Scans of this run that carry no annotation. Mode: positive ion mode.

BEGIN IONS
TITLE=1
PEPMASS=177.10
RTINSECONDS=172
55.935 79
56.943 42
65.040 48
71.929 28
72.937 34
90.906 44
90.910 31
91.061 56
94.895 26
96.964 19
114.981 35
117.931 21
135.928 61
149.021 100
END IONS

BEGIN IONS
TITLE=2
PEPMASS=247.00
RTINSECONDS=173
206.035 100
END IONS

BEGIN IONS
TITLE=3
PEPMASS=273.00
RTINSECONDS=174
156.043 100
END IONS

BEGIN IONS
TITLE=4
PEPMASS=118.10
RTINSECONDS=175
55.934 25
58.065 100
59.072 24
71.929 38
72.936 59
89.938 21
END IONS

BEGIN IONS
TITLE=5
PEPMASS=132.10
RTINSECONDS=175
55.933 18
62.930 10
71.933 8
72.936 45
73.937 17
86.093 2
89.941 7
90.903 100
90.937 5
113.956 8
END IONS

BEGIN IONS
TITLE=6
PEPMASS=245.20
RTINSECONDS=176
56.053 100
END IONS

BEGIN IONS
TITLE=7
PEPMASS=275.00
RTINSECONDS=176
210.869 100
END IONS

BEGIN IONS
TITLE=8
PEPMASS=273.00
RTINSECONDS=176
164.874 100
END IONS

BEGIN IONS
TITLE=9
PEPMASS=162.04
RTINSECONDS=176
55.933 3
72.934 7
73.028 100
73.037 17
98.963 8
116.070 18
126.891 21
132.910 23
144.049 3
END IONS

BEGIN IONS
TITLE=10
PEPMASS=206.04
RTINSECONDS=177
206.152 100
END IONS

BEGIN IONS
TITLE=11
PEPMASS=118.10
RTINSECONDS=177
55.934 17
56.942 5
57.889 2
58.064 100
59.073 25
59.931 4
71.930 22
72.936 64
76.934 4
89.940 15
END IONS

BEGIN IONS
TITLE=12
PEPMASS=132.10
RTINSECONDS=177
55.934 16
62.929 9
71.930 13
72.937 47
73.936 27
89.939 14
90.902 100
90.939 10
102.950 5
113.956 21
114.964 6
END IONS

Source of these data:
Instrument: ABI Sciex 5600 TripleTOF
Run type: standard
Sample: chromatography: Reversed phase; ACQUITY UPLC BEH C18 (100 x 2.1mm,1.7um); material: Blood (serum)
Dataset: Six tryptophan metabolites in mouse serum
